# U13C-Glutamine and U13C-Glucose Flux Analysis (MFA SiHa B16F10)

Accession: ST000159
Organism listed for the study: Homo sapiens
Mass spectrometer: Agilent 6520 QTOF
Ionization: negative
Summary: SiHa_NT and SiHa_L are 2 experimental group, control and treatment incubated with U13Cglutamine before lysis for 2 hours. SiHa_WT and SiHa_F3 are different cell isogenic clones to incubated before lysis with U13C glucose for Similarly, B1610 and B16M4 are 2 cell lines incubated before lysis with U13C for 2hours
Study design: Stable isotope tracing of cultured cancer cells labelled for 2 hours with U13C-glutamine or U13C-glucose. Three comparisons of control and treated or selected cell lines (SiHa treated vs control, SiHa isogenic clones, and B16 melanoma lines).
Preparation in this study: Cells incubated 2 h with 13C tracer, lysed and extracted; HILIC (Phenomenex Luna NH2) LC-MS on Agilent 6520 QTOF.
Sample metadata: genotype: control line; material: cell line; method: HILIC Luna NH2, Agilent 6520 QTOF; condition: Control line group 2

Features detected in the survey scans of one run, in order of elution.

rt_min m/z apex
11.03 253.020 1.4e3
11.03 966.999 1.3e3
11.03 443.138 1.1e3
11.05 285.097 2.7e3
11.05 177.041 1.8e3
11.05 291.100 8.8e2
11.07 155.946 1.6e3
11.12 465.164 1.1e3
11.13 283.264 1.9e3
11.13 233.048 1.6e3
11.13 204.912 1.1e3
11.13 253.018 1.0e3
11.13 196.072 9.5e2
11.15 406.159 1.3e3
11.17 138.943 1.7e3
11.17 134.972 1.7e3
11.17 235.180 1.3e3
11.17 285.045 9.3e2
11.17 178.983 8.9e2
11.20 202.050 8.8e2
11.22 98.952 1.8e3
11.22 158.950 1.1e3
11.23 122.967 2.5e3
11.25 139.043 2.4e3
11.25 254.906 1.1e3
11.27 339.036 8.8e2
11.28 286.903 1.1e3
11.30 156.956 2.4e3
11.30 354.856 9.5e2
11.30 350.869 9.3e2
11.32 176.928 1.4e3
11.32 180.949 1.1e3
11.32 238.954 8.7e2
11.33 164.972 1.5e3
11.33 336.960 1.3e3
11.33 352.861 1.2e3
11.33 314.928 8.8e2
11.35 217.102 1.0e3
11.37 120.038 1.1e3
11.37 230.925 9.6e2
11.38 171.138 9.6e2
11.40 233.044 1.1e3
11.40 392.933 1.0e3
11.42 222.932 1.3e3
11.42 304.934 1.1e3
11.43 258.926 9.1e2
11.43 258.051 8.9e2
11.45 358.943 2.8e3
11.45 516.943 9.9e2
11.47 310.930 1.9e3
11.47 400.869 1.6e3
11.47 192.069 1.4e3
11.47 380.922 9.4e2
11.50 392.938 1.5e3
11.50 304.937 1.4e3
11.50 336.907 1.3e3
11.50 328.896 8.4e2
11.52 118.971 8.7e2
11.53 164.977 1.6e3
11.53 464.896 1.1e3
11.55 289.070 1.3e3
11.55 253.020 8.5e2
11.58 152.937 9.3e2
11.58 258.047 8.8e2
11.62 440.934 2.3e3
11.62 289.067 1.7e3
11.62 116.072 9.6e2
11.62 233.046 9.1e2
11.63 522.924 1.3e3
11.63 418.910 1.1e3
11.65 165.040 1.4e3
11.65 211.078 1.1e3
11.65 635.208 1.0e3
11.65 314.951 9.2e2
11.65 234.924 9.0e2
11.67 464.905 1.1e3
11.67 428.021 8.5e2
11.68 238.958 1.3e3
11.68 465.173 1.1e3
11.70 384.948 1.4e3
11.70 468.936 1.1e3
11.72 656.990 1.2e3
11.72 60.018 1.1e3
11.72 314.961 9.0e2
11.72 470.030 8.9e2
11.73 362.971 2.7e3
11.73 336.960 1.5e3
11.73 211.075 1.1e3
11.75 384.951 1.5e3
11.75 224.022 1.3e3
11.75 178.983 1.3e3
11.77 628.889 1.0e3
11.78 422.991 2.1e3
11.78 257.047 2.0e3
11.78 320.975 1.1e3
11.80 235.181 1.8e3
11.80 614.985 1.4e3
11.80 493.988 1.1e3
11.82 443.131 2.1e3
11.82 336.910 1.2e3
11.82 550.941 1.1e3
11.82 330.992 1.1e3
11.82 271.151 9.5e2
11.82 652.856 9.1e2
11.83 509.017 2.8e3
11.83 346.019 1.5e3
11.83 544.912 1.2e3
11.83 380.928 1.1e3
11.83 633.032 8.8e2
11.85 442.135 1.6e3
11.85 504.994 1.6e3
11.85 599.233 1.2e3
11.85 180.951 9.3e2
11.85 314.955 8.6e2
11.87 221.053 2.8e3
11.87 127.001 2.0e3
11.87 259.116 1.7e3
11.87 444.968 1.5e3
11.87 462.923 1.2e3
11.88 386.937 1.6e3
11.88 59.085 1.0e3
11.90 551.030 2.4e3
11.90 598.949 1.7e3
11.90 466.953 1.3e3
11.90 402.994 8.8e2
11.92 548.948 9.5e2
11.92 352.856 8.4e2
11.93 411.988 2.0e3
11.93 302.948 1.6e3
11.93 546.897 9.9e2
11.95 170.057 2.2e3
11.95 320.974 1.0e3
11.95 444.129 8.4e2
11.97 516.950 2.6e3
11.97 522.928 1.6e3
11.98 614.979 1.5e3
12.00 306.027 1.8e3
12.00 99.007 1.8e3
12.00 406.159 1.4e3
12.00 369.981 9.7e2
12.00 118.969 9.3e2
12.00 710.884 8.6e2
12.02 440.940 2.7e3
12.02 225.098 1.7e3
12.02 251.065 1.3e3
12.02 211.077 1.2e3
12.02 208.933 1.0e3
12.02 568.879 1.0e3
12.02 336.906 1.0e3
12.03 462.925 1.3e3
12.03 465.169 1.1e3
12.03 224.020 1.0e3
12.03 680.954 9.8e2
12.05 271.099 2.5e3
12.05 302.950 1.3e3
12.05 339.045 1.1e3
12.05 493.987 1.1e3
12.05 418.911 1.1e3
12.05 446.958 8.4e2
12.07 598.955 1.7e3
12.07 283.263 1.6e3
12.07 680.943 8.8e2
12.08 329.987 1.9e3
12.08 201.026 9.4e2
12.08 254.906 9.2e2
12.10 248.053 1.5e3
12.10 464.908 9.5e2
12.12 233.046 8.5e2
12.13 201.070 1.9e3
12.15 146.027 2.0e3
12.17 474.940 1.5e3
12.18 178.981 1.4e3
12.18 556.935 9.9e2
12.18 227.201 9.1e2
12.20 304.933 1.5e3
12.20 275.106 1.1e3
12.20 458.909 9.9e2
12.22 392.936 2.2e3
12.23 177.984 2.2e3
12.23 440.932 2.0e3
12.23 120.037 1.0e3
12.25 380.926 1.2e3
12.25 464.901 1.1e3
12.27 164.975 1.7e3
12.27 247.984 1.4e3
12.27 458.899 1.1e3
12.27 546.864 8.6e2
12.30 336.960 1.4e3
12.37 428.850 9.3e2
12.37 540.835 8.9e2
12.38 183.005 1.5e3
12.38 193.057 1.2e3
12.38 388.023 9.8e2
12.40 258.984 2.9e3
12.42 376.905 2.1e3
12.42 233.048 1.1e3
12.43 180.953 1.7e3
12.43 222.932 1.3e3
12.43 410.895 8.5e2
12.45 302.950 1.6e3
12.45 416.898 1.1e3
12.45 456.840 9.2e2
12.47 94.981 2.3e3
12.47 336.908 1.2e3
12.48 255.106 1.5e3
12.48 532.976 1.4e3
12.48 444.973 8.8e2
12.52 336.905 1.1e3
12.52 247.985 1.1e3
12.53 283.264 1.9e3
12.55 195.084 1.4e3
12.55 534.813 1.2e3
12.55 930.683 9.0e2
12.57 612.796 1.2e3
12.57 440.941 1.2e3
12.57 456.839 1.0e3
12.57 151.028 8.7e2
12.57 286.116 8.6e2
12.58 322.884 8.8e2
12.60 176.928 1.4e3
12.60 450.830 1.2e3
12.62 265.149 1.6e3
12.62 368.895 1.1e3
12.63 257.044 1.7e3
12.63 540.821 1.4e3
12.63 982.999 1.2e3
12.65 192.069 1.1e3
12.65 289.063 1.1e3
12.65 512.831 1.0e3
12.65 824.721 1.0e3
12.65 428.852 9.9e2
12.67 174.058 1.5e3
12.67 328.893 1.4e3
12.70 238.958 1.7e3
12.72 164.973 2.6e3
12.72 506.831 1.5e3
12.73 441.132 1.9e3
12.73 193.057 1.1e3
12.75 344.868 1.0e3
12.75 253.020 9.7e2
12.75 218.977 9.4e2
12.75 354.863 8.7e2
12.77 222.928 1.7e3
12.78 275.105 1.0e3
12.78 433.290 9.0e2
12.80 440.869 1.8e3
12.80 331.267 1.4e3
12.80 540.829 9.9e2
12.82 136.939 2.5e3
12.82 154.062 1.6e3
12.82 416.842 1.4e3
12.82 255.107 1.2e3
12.83 352.861 1.4e3
12.85 376.905 1.5e3
12.85 201.025 1.3e3
12.85 246.899 1.1e3
12.85 540.820 8.9e2
12.87 195.084 1.7e3
12.87 257.046 1.5e3
12.87 301.052 8.5e2
12.88 336.957 1.0e3
12.90 368.888 1.0e3
12.92 289.065 1.2e3
12.93 440.861 1.6e3
12.93 456.834 1.4e3
12.93 428.849 9.3e2
12.95 176.930 1.5e3
12.95 178.981 1.0e3
12.97 255.023 8.8e2
12.98 310.931 2.3e3
13.00 434.856 1.6e3
13.00 238.901 9.3e2
13.02 193.055 1.4e3
13.03 235.183 9.8e2
13.05 599.235 9.8e2
13.05 443.136 8.9e2
13.08 164.968 2.5e3
13.08 310.880 1.7e3
13.08 174.058 1.4e3
13.08 216.921 1.2e3
13.08 246.900 1.2e3
13.08 336.905 1.1e3
13.12 247.042 2.3e3
13.12 286.901 1.2e3
13.12 432.266 9.2e2
13.13 176.929 1.7e3
13.13 350.869 1.6e3
13.15 158.951 1.3e3
13.18 246.904 1.2e3
13.18 275.103 1.0e3
13.22 134.973 2.7e3
13.23 230.928 2.2e3
13.25 138.943 2.8e3
13.25 289.068 1.2e3
13.25 208.070 1.2e3
13.25 416.841 8.8e2
13.27 253.022 1.3e3
13.27 416.267 1.2e3
13.27 506.827 9.5e2
13.28 174.955 1.7e3
13.28 220.063 8.6e2
13.28 274.058 8.4e2
13.30 376.903 8.7e2
13.32 140.939 8.8e2
13.33 227.201 8.6e2
13.35 447.270 1.1e3
13.37 223.021 9.6e2
13.38 98.953 2.5e3
13.38 247.045 2.0e3
13.38 244.903 1.3e3
13.38 318.147 8.9e2
13.40 155.947 1.4e3
13.42 255.022 1.2e3
13.42 304.168 9.1e2
13.47 180.950 1.0e3
13.47 193.058 1.0e3
13.48 162.960 1.7e3
13.48 208.070 1.3e3
13.48 244.907 1.2e3
13.48 263.001 9.0e2
13.48 234.925 8.5e2
13.50 181.007 1.7e3
13.52 204.913 2.4e3
13.53 201.022 9.8e2
13.55 156.019 1.6e3
13.57 292.890 9.3e2
13.58 258.922 9.6e2
13.60 259.977 1.0e3
13.60 246.899 9.1e2
13.62 134.037 2.5e3
13.62 253.022 1.4e3
13.62 289.062 1.2e3
13.63 291.100 9.4e2
13.65 133.037 1.5e3
13.65 705.992 1.5e3
13.65 391.284 1.4e3
13.66 157.021 1.8e3
13.66 136.043 1.3e3
13.66 275.000 1.0e3
13.68 274.996 1.2e3
13.70 379.956 1.3e3
13.70 313.986 1.3e3
13.71 273.992 2.7e3
13.71 131.082 1.8e3
13.73 169.031 2.2e3
13.73 173.042 2.2e3
13.73 276.000 1.8e3
13.73 250.032 1.1e3
13.73 155.948 1.1e3
13.73 315.990 1.1e3
13.75 208.020 2.9e3
13.75 130.042 1.6e3
13.75 277.003 1.4e3
13.75 315.085 9.2e2
13.75 406.155 9.1e2
13.77 274.050 9.5e2
13.78 131.045 1.0e3
13.80 210.026 1.7e3
13.80 155.945 1.3e3
13.80 211.029 1.0e3
13.81 212.032 1.0e3
13.81 233.925 9.4e2
13.83 230.927 1.3e3
13.83 406.161 9.2e2
13.85 201.027 1.1e3
13.85 171.140 8.5e2
13.86 181.007 9.8e2
13.86 304.165 8.9e2
13.88 416.272 1.3e3
13.88 173.037 1.3e3
13.88 208.068 1.3e3
13.90 957.964 1.5e3
13.93 310.886 9.7e2
13.93 152.930 8.9e2
13.93 244.903 8.4e2
13.95 331.270 9.9e2
13.95 251.062 8.6e2
13.96 271.098 1.7e3
13.96 198.964 1.6e3
13.96 289.063 1.2e3
13.96 880.022 1.1e3
13.98 232.063 1.0e3
14.00 204.967 1.2e3
14.00 285.046 1.1e3
14.01 255.233 1.4e3
14.01 361.193 9.3e2
14.03 672.133 1.2e3
14.03 246.898 8.7e2
14.05 667.118 2.2e3
14.05 540.053 1.6e3
14.05 461.288 9.1e2
14.06 567.052 1.8e3
14.06 983.002 1.2e3
14.06 211.077 9.4e2
14.06 235.107 9.0e2
14.08 244.906 1.1e3
14.10 334.142 8.6e2
14.11 550.089 1.8e3
14.11 177.039 1.6e3
14.11 185.090 1.5e3
